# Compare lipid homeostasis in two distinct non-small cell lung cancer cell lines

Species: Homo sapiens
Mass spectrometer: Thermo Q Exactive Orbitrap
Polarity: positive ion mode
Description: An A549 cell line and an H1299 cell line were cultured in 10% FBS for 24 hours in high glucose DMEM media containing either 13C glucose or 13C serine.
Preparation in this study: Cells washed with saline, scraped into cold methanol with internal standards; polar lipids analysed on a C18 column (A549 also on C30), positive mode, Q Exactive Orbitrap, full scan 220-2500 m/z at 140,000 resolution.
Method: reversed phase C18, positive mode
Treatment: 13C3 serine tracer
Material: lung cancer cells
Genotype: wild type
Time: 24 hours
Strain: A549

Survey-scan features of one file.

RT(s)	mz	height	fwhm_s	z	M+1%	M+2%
276	652.3176	1.5e6	12	1	31	8
279	448.2176	2.8e5	17	-	-	-
281	250.1777	8.7e5	13	1	13	-
282	738.3544	1.4e6	10	1	38	11
282	534.2546	1.9e5	15	-	-	-
282	521.1635	4.1e5	9	1	28	-
283	516.2083	1.7e6	9	1	29	8
283	543.1455	2.6e5	9	-	-	-
286	348.3257	4.8e5	7	-	-	-
286	376.2590	9.2e5	5	1	23	-
286	449.1485	6.1e5	5	-	-	-
286	393.2856	2.3e5	5	-	-	-
287	824.3913	1.4e6	9	1	40	-
289	387.1796	3.4e5	5	1	26	-
290	530.2238	1.9e5	9	1	32	-
292	241.1408	2.2e5	5	-	-	-
293	910.4284	2.3e6	8	1	43	14
295	246.1521	2.4e5	6	-	-	-
297	281.1721	6.1e5	5	1	17	-
297	996.4654	2.0e5	7	1	58	-
299	283.1666	3.7e5	27	-	-	-
299	276.1956	2.2e5	25	-	-	-
299	316.1880	3.1e5	22	1	22	-
303	251.0000	1.9e6	27	1	7	64
303	254.9940	2.0e5	24	-	-	-
303	348.9897	1.7e6	27	1	10	92
303	331.0017	1.2e6	27	-	-	-
303	352.9836	4.7e5	25	1	14	14
305	427.2088	1.9e5	18	-	-	-
308	295.1879	2.3e5	15	1	18	-
310	353.0779	5.3e5	4	1	21	-
311	332.1488	1.1e6	4	1	21	-
318	239.1615	1.9e5	25	-	-	-
319	690.4999	2.6e5	11	1	39	-
322	646.4737	3.4e5	10	1	40	-
323	326.1993	2.2e5	5	1	16	-
323	331.1546	1.8e5	5	-	-	-
323	353.1366	3.2e5	5	1	15	14
323	602.4473	4.7e5	11	1	38	9
323	355.0695	2.3e5	9	1	28	18
325	558.4209	6.1e5	12	1	32	6
326	431.0753	2.2e5	5	1	15	-
326	311.1260	1.1e6	5	1	13	-
326	387.1925	8.2e5	4	1	22	-
326	409.1747	4.1e5	4	1	27	-
326	453.0571	1.8e5	5	1	28	-
328	365.2770	2.2e6	6	1	21	4
328	343.2951	1.8e6	6	1	22	-
328	594.1604	7.0e5	5	1	33	9
328	599.1157	2.7e5	5	1	31	-
328	240.2320	1.5e6	6	1	17	-
328	514.3947	6.8e5	11	1	30	6
329	270.3153	2.4e5	7	1	19	-
330	470.3684	6.3e5	13	1	28	-
331	343.1311	2.0e6	7	1	17	4
331	401.0896	2.7e5	7	1	19	37
331	663.2735	2.4e5	5	1	37	-
331	425.1341	2.1e5	6	1	22	-
331	209.1899	6.9e5	8	1	15	-
331	463.0805	3.9e5	7	1	22	8
331	321.1491	3.2e5	5	1	20	-
331	485.0632	2.9e5	6	1	25	-
332	249.1824	1.4e6	8	1	14	-
333	343.2232	1.9e5	36	1	28	-
333	293.2086	3.1e5	38	1	21	-
333	704.5154	2.6e5	10	1	40	-
333	338.2663	2.3e5	6	1	22	-
333	303.2313	3.6e5	15	1	23	-
333	321.2402	6.5e5	47	1	21	-
333	426.3421	4.7e5	13	-	-	-
335	660.4889	3.8e5	10	1	39	10
335	269.1721	1.9e5	6	-	-	-
335	261.1279	5.2e5	10	1	13	-
335	227.0222	3.6e5	240	-	-	-
336	337.0745	7.6e5	7	1	21	15
336	382.3157	2.3e5	14	-	-	-
336	253.2155	1.9e5	23	1	18	-
338	616.4625	5.3e5	11	1	33	-
338	355.1518	3.2e5	5	1	19	-
339	327.0774	2.1e6	7	1	21	-
340	572.4360	7.9e5	9	1	28	8
340	349.0593	2.5e5	7	1	31	-
340	466.8461	2.0e5	9	-	-	-
341	435.8845	6.1e5	9	-	-	-
341	271.1148	2.1e5	23	-	-	-
341	438.8750	1.9e5	7	-	-	-
342	322.9156	7.9e5	9	-	-	-
342	301.2842	4.3e5	5	1	20	-
342	449.9109	2.1e5	8	-	-	-
342	600.4673	2.1e5	5	1	33	-
342	208.9527	2.1e5	8	-	-	-
342	331.1872	1.0e6	9	1	22	-
342	556.4409	3.4e5	6	1	37	-
342	297.2401	2.8e5	7	1	18	-
342	221.1169	2.7e5	8	-	-	-
342	275.2575	2.6e5	6	1	15	-
342	447.9139	2.6e5	8	-	-	-
342	279.1950	2.0e5	12	-	-	-
342	445.9169	1.8e5	8	-	-	-
343	528.4098	7.8e5	10	1	31	7
343	240.2317	4.6e5	7	1	13	-
343	468.8432	4.2e5	9	1	11	78
343	399.1778	2.8e5	6	1	17	-
343	228.2430	2.3e5	7	-	-	-
343	324.9126	2.2e5	9	-	-	-
343	320.9185	1.8e6	9	1	6	-
343	436.8781	1.5e6	8	1	9	-
343	318.9215	1.4e6	9	1	7	-
343	291.1948	1.1e6	9	1	22	-
343	468.3887	6.3e5	6	1	27	-
343	512.4148	5.4e5	5	1	29	-
343	325.1413	4.1e5	6	-	-	-
343	443.2041	3.0e5	5	1	19	-
344	424.3625	5.8e5	6	1	24	-
344	277.1793	5.6e5	10	1	24	-
344	363.3097	5.5e5	6	1	19	-
344	421.2222	3.9e5	6	1	22	-
344	319.2837	3.7e5	6	1	20	-
344	407.3360	3.5e5	6	1	25	-
344	380.3362	3.5e5	6	1	21	-
344	299.1610	3.0e5	9	1	24	-
344	460.2929	2.8e5	6	1	26	-
344	336.3100	2.8e5	5	-	-	-
344	429.3181	2.3e5	6	1	23	-
344	504.3189	2.0e5	6	1	27	-
344	385.2917	1.9e5	6	-	-	-
345	484.3836	7.5e5	10	1	33	-
345	840.5672	3.1e5	6	1	44	-
345	449.1482	2.8e5	5	1	26	-
345	465.2477	1.9e5	6	-	-	-
346	207.0321	4.6e5	10	-	-	-
346	526.3944	2.1e5	5	-	-	-
346	482.3681	2.0e5	6	1	29	-
347	440.3576	6.2e5	10	-	-	-
348	335.1646	8.1e5	7	1	20	6
348	439.1495	4.6e5	7	1	23	-
348	499.0777	4.4e5	9	-	-	-
348	796.5415	4.3e5	7	1	50	13
348	397.1389	2.9e5	7	1	20	-
348	699.2628	2.1e5	8	1	33	-
348	691.3043	1.4e6	6	1	37	10
348	477.0958	8.6e5	9	1	19	12
348	669.3224	7.5e5	5	1	36	10
348	811.2539	3.7e5	7	1	41	17
348	323.2553	3.0e5	14	-	-	-
348	1025.4633	2.4e5	5	1	56	35
348	373.1203	2.0e5	6	-	-	-
348	833.2353	1.8e5	7	1	52	-
349	415.1051	4.6e5	9	1	19	39
350	752.5152	6.9e5	6	1	44	10
351	324.2527	1.2e6	6	1	20	-
351	343.1535	9.8e5	6	1	25	-
351	525.1798	2.8e5	6	1	31	-
352	346.2347	8.4e5	6	1	19	-
352	269.2472	3.7e5	7	1	18	-
353	708.4890	9.2e5	6	1	37	10
353	396.3315	2.5e5	11	1	22	-
353	326.2087	2.4e5	6	1	21	-
353	440.2672	4.7e5	5	1	24	-
353	445.2225	4.7e5	5	1	24	-
353	467.2044	3.4e5	5	1	24	-
353	423.2408	1.9e5	5	1	25	-
354	568.3870	2.0e5	6	2	59	-
354	299.2575	2.3e5	24	-	-	-
355	664.4628	1.1e6	6	1	37	9
355	335.2787	2.6e5	9	1	19	-
355	546.3741	2.2e5	6	2	63	-
359	620.4366	1.2e6	6	1	38	9
359	524.3608	2.2e5	7	2	58	-
360	291.2527	8.8e5	9	-	-	-
360	313.2345	4.4e5	9	1	17	-
360	502.3475	2.6e5	7	2	56	-
360	308.2791	2.5e5	9	1	16	-
361	570.4569	2.8e5	5	1	32	-
362	576.4103	1.4e6	6	1	29	7
362	249.1847	3.8e5	11	1	16	-
362	413.1938	1.9e5	5	-	-	-
362	526.4308	3.9e5	6	1	28	-
363	339.1571	4.8e5	5	1	18	-
363	482.4047	4.8e5	5	1	30	-
363	480.3344	2.2e5	6	2	48	-
363	435.2381	2.0e5	6	-	-	-
364	355.2239	3.7e5	6	1	17	35
364	438.3784	3.6e5	6	1	32	-
364	377.3256	3.5e5	6	1	22	-
364	390.1694	2.8e5	6	1	23	-
364	412.1511	2.5e5	5	1	30	-
364	942.6362	2.2e5	8	1	54	-
364	333.2994	2.2e5	6	1	20	-
364	394.3523	2.0e5	6	1	33	-
364	421.3516	1.9e5	6	-	-	-
365	421.2319	5.2e5	7	1	22	-
365	372.3100	3.0e5	6	1	22	-
365	335.1247	2.1e6	7	1	20	-
365	532.3839	1.2e6	6	1	31	6
365	313.1429	1.1e6	7	1	21	-
365	898.6094	3.6e5	7	1	44	17
365	299.1613	3.5e5	7	-	-	-
365	269.2084	2.8e5	10	1	17	-
365	281.2470	2.1e5	18	-	-	-
365	247.2265	1.9e5	9	-	-	-
366	289.1534	9.3e5	5	1	15	-
366	211.1092	5.5e5	5	-	-	-
366	298.3464	5.4e5	8	1	19	-
366	468.3078	5.3e5	6	-	-	-
366	383.2034	4.7e5	7	1	22	-
366	255.2427	4.5e5	8	1	16	-
366	429.1207	4.5e5	9	1	21	36
366	361.2215	4.4e5	7	1	20	-
367	719.3356	1.1e6	6	1	43	13
367	491.1113	8.5e5	9	1	21	6
367	330.2632	7.1e5	6	1	16	-
367	697.3538	6.1e5	6	1	40	-
367	352.2452	5.1e5	6	1	20	-
367	270.2423	4.2e5	6	1	15	-
367	453.1651	4.0e5	8	1	21	-
367	839.2852	3.3e5	6	1	44	20
367	261.1246	2.9e5	9	-	-	-
367	713.2783	2.1e5	9	1	35	-
367	777.2944	1.9e5	6	1	46	54
368	349.1802	1.5e6	6	1	18	5
368	200.2007	4.8e5	5	1	13	-
368	344.2247	3.5e5	3	-	-	-
368	610.3708	2.8e5	6	1	38	-
368	367.1782	2.8e5	105	-	-	-
368	411.1542	2.5e5	8	-	-	-
369	854.5831	4.7e5	7	1	52	16
369	513.0934	4.4e5	10	1	34	-
369	579.2921	2.5e5	5	1	42	-
369	317.1143	2.5e5	7	1	20	-
370	230.2476	1.4e6	9	1	17	-
370	488.3575	9.2e5	6	1	29	-
370	273.1844	5.1e5	7	1	20	-
370	546.2846	2.4e5	7	1	33	-
370	551.2401	2.3e5	10	1	46	-
371	810.5570	6.6e5	7	1	48	11
371	322.2712	3.0e5	6	1	22	-
371	275.1434	2.8e5	7	-	-	-
371	339.2888	1.9e5	22	1	26	-
371	374.3259	1.8e5	6	-	-	-
371	371.3261	1.5e6	6	1	23	-
371	393.3082	1.5e6	6	1	24	5
371	268.2631	1.1e6	6	1	18	-
371	363.2865	3.8e5	7	1	22	-
371	282.2786	3.5e5	7	1	24	-
372	271.2198	1.2e6	7	1	15	4
372	207.0322	5.0e5	12	-	-	-
372	624.3865	1.9e5	6	1	37	-
373	411.0932	8.9e5	6	1	29	16
373	371.1007	4.8e5	6	1	30	20
374	766.5310	8.0e5	8	1	42	11
374	444.3314	5.2e5	5	1	29	-
374	355.0693	4.4e5	6	1	31	19
375	353.1506	2.1e6	9	1	25	5
375	295.1478	7.1e5	8	1	23	-
375	313.1579	4.5e5	8	1	27	-
375	331.1685	3.4e5	9	1	29	-
375	407.1706	2.7e5	105	-	-	-
376	468.3081	1.8e6	5	1	25	4
376	490.2899	5.4e5	6	1	29	-
377	496.3028	1.9e5	6	1	33	-
377	722.5047	9.0e5	7	1	41	13
377	369.1818	7.5e5	6	1	29	-
377	345.1844	7.0e5	5	1	25	-
377	291.2526	3.1e5	6	1	21	-
377	361.2363	2.1e5	15	1	26	-
378	367.1664	6.9e5	5	1	22	-
378	401.2292	4.5e5	17	1	28	-
378	517.2558	8.7e5	7	1	32	5
378	512.3004	7.3e5	7	1	34	7
378	400.3053	2.1e5	6	1	22	-
380	500.2767	7.7e5	6	1	30	-
380	522.2587	2.5e5	5	-	-	-
381	678.4782	9.7e5	7	1	39	-
381	443.1823	3.0e5	6	1	35	-
381	297.2033	2.7e5	5	1	18	-
381	628.4989	2.0e5	5	1	34	-
383	269.2084	4.0e5	5	1	18	-
383	584.4725	2.7e5	5	1	37	-
383	433.3303	3.2e5	6	1	28	-
383	247.2265	2.9e5	5	1	15	-
383	820.5994	1.9e5	5	1	45	-
383	540.4464	4.2e5	5	1	31	-
384	356.2785	2.0e5	5	-	-	-
384	634.4519	9.4e5	7	1	38	-
384	496.4202	4.9e5	6	1	27	-
384	452.2765	3.8e5	9	1	27	9
384	347.3150	2.6e5	5	1	20	-
385	452.3939	4.5e5	5	1	32	-
385	391.3411	4.4e5	5	1	25	-
385	449.2536	2.3e5	5	-	-	-
385	408.3678	2.8e5	5	1	23	-
385	435.3674	2.2e5	5	1	22	-
385	488.3245	2.1e5	5	1	26	-
385	311.2575	1.9e5	9	-	-	-
385	364.3416	1.8e5	5	1	23	-
386	776.5729	2.9e5	5	1	47	-
387	461.2890	2.2e5	6	1	35	-
387	483.2713	6.8e5	8	1	27	-
387	478.3158	3.8e5	8	1	35	-
387	527.1091	3.7e5	8	1	36	-
387	467.1810	2.6e5	7	1	29	-
387	317.2083	2.5e5	6	1	20	-
388	590.4259	9.4e5	6	1	34	8
388	747.3672	4.6e5	6	1	45	15
388	443.1366	3.9e5	7	-	-	-
388	725.3852	2.5e5	5	1	49	-
389	505.1272	6.7e5	8	1	24	-
389	275.3072	2.0e5	7	1	20	-
389	732.5466	4.1e5	6	1	38	12
389	528.2717	2.4e5	5	1	29	-
389	363.1960	7.7e5	6	1	19	7
389	482.3238	1.9e5	6	-	-	-
389	316.2301	1.8e5	7	1	22	-
390	329.3158	2.4e5	6	1	21	-
390	666.4338	7.9e5	6	1	37	11
391	369.1244	6.0e5	5	1	25	-
391	494.3237	1.8e6	9	1	25	6
391	305.2469	3.6e5	14	1	24	-
391	688.4161	2.1e5	6	-	-	-
392	516.3057	5.2e5	10	1	31	-
392	273.1797	4.4e5	5	1	15	-
393	790.5893	1.9e5	9	-	-	-
393	688.5203	5.7e5	5	1	43	11
393	546.3998	8.5e5	7	1	30	6
393	400.3204	5.7e5	6	1	27	-
393	329.2090	2.3e5	5	-	-	-
394	409.1980	3.9e5	6	1	25	-
395	403.2322	1.6e6	5	1	19	3
395	361.2218	3.9e5	5	1	18	-
395	320.2557	1.9e5	5	1	19	-
396	425.2142	1.3e6	5	1	23	-
396	329.1589	9.5e5	5	1	17	-
396	746.5624	2.3e5	15	-	-	-
396	522.3188	3.0e5	10	-	-	-
397	644.4942	7.8e5	5	1	36	8
397	337.1552	1.9e5	5	1	27	-
397	297.1633	2.6e5	5	1	28	-
398	502.3735	6.4e5	7	1	35	-
398	287.2214	6.1e5	5	1	17	-
398	304.2478	4.4e5	6	-	-	-
398	520.3396	3.9e5	6	1	31	-
399	309.2031	5.7e5	6	1	18	-
399	568.3399	3.5e5	6	-	-	-
400	544.3396	1.3e6	5	1	30	6
400	566.3214	4.2e5	5	1	31	-
400	702.5361	3.0e5	26	-	-	-
400	482.3238	1.2e6	6	1	27	-
401	600.4679	9.9e5	5	1	32	7
401	730.5672	1.9e5	6	1	41	-
402	758.0292	1.5e6	5	1	18	10
402	762.9846	2.3e5	5	1	17	-
402	658.5097	4.2e5	26	1	39	9
402	382.2618	2.3e5	5	1	17	-
402	686.5413	1.8e5	6	1	34	-
403	458.3472	5.0e5	7	1	28	-
404	478.2923	5.0e5	5	1	25	-
404	647.2974	2.8e5	6	1	41	-
404	642.5146	2.5e5	5	1	37	-
404	348.2740	2.3e5	5	1	15	-
405	526.2932	2.3e6	6	1	30	10
405	361.2732	2.0e6	5	1	24	3
405	546.2563	1.4e6	5	1	28	-
405	556.4415	1.2e6	5	1	29	7
405	548.2753	6.7e5	6	1	31	11
405	598.4882	4.3e5	5	1	33	-
405	644.2237	3.8e5	5	1	31	-
405	642.3422	3.2e5	6	1	44	14
405	666.2057	3.1e5	5	1	31	-
405	385.2731	2.7e5	6	1	27	-
405	570.2565	2.3e5	5	1	28	-
405	604.2150	2.3e5	5	1	30	37
405	688.1877	2.1e5	6	1	63	-
406	554.4622	5.6e5	6	1	34	-
406	614.4833	5.1e5	10	1	36	-
406	288.2893	2.7e5	8	1	21	-
407	510.4360	7.4e5	5	1	28	-
407	453.2970	3.1e5	6	1	31	-
407	311.1787	2.9e5	5	1	28	-
407	361.3307	2.5e5	6	-	-	-
407	546.3666	2.3e5	5	1	34	-
407	485.2513	2.1e5	5	1	28	-
408	466.4099	5.8e5	6	1	35	-
408	405.3570	5.4e5	5	1	26	-
408	422.3835	3.3e5	5	1	29	-
408	502.3395	3.1e5	5	1	24	-
408	463.2693	2.5e5	5	1	21	-
408	417.2241	2.3e5	34	1	24	-
408	471.3648	2.0e5	5	1	29	-
408	568.3398	1.0e6	6	1	33	7
408	369.1245	7.7e5	7	1	23	-
408	542.3213	3.3e5	6	1	28	-
408	449.3833	2.2e5	6	1	28	-
408	596.3346	1.9e5	6	1	41	-
409	520.3395	9.9e5	6	1	31	6
409	326.3777	5.3e5	8	1	27	-
409	378.3573	1.9e5	6	-	-	-
409	594.3164	1.9e5	5	1	35	-
409	544.3395	1.9e6	6	1	31	7
409	572.3343	6.8e5	6	1	34	8
